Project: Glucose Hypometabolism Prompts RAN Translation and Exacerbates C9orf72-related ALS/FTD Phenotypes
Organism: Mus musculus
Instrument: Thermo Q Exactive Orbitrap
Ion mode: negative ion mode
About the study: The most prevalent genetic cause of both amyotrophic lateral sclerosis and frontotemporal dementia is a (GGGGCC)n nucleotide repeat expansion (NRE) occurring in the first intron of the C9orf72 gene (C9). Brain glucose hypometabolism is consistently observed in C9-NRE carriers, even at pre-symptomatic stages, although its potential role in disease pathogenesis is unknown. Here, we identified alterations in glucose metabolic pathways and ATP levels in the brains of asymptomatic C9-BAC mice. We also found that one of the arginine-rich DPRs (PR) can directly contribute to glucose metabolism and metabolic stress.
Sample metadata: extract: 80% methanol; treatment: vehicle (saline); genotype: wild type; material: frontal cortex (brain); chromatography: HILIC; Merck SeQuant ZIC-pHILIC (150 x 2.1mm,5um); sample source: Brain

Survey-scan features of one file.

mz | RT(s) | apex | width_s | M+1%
189.113 | 174 | 3.9e4 | 8 | -
144.992 | 174 | 2.8e4 | 8 | -
243.171 | 174 | 2.7e4 | 4 | -
201.149 | 174 | 2.0e4 | 5 | -
168.103 | 174 | 1.9e4 | 8 | -
371.244 | 174 | 1.9e4 | 5 | -
211.097 | 174 | 1.7e4 | 94 | -
321.094 | 176 | 6.5e4 | 7 | -
125.900 | 176 | 3.7e4 | 26 | -
145.087 | 177 | 8.2e4 | 11 | -
369.228 | 177 | 5.5e4 | 12 | 31
187.097 | 177 | 4.9e4 | 44 | -
241.073 | 177 | 4.5e4 | 16 | -
228.160 | 177 | 1.7e4 | 8 | -
188.039 | 178 | 1.9e4 | 9 | -
175.097 | 178 | 1.8e4 | 11 | -
263.012 | 180 | 2.3e4 | 46 | -
185.028 | 181 | 4.0e4 | 21 | -
141.023 | 181 | 1.7e4 | 16 | -
141.011 | 183 | 2.0e4 | 106 | -
119.030 | 184 | 2.9e4 | 23 | -
305.023 | 184 | 1.8e4 | 47 | -
207.012 | 187 | 3.4e4 | 16 | -
199.061 | 188 | 4.6e4 | 17 | -
262.955 | 188 | 2.0e4 | 51 | -
286.974 | 189 | 2.2e4 | 75 | -
112.953 | 192 | 2.1e5 | 8 | -
113.017 | 192 | 1.9e5 | 4 | -
211.010 | 192 | 6.4e4 | 17 | -
270.942 | 192 | 2.0e4 | 113 | -
125.900 | 193 | 4.6e4 | 32 | -
132.868 | 193 | 2.3e4 | 24 | -
220.944 | 195 | 2.6e4 | 80 | -
112.821 | 196 | 8.9e4 | 16 | -
356.103 | 196 | 3.5e4 | 25 | -
112.972 | 198 | 1.0e5 | 15 | -
127.004 | 198 | 5.9e4 | 69 | -
171.077 | 198 | 2.6e4 | 6 | -
183.049 | 198 | 2.5e4 | 15 | -
172.991 | 200 | 1.4e5 | 14 | -
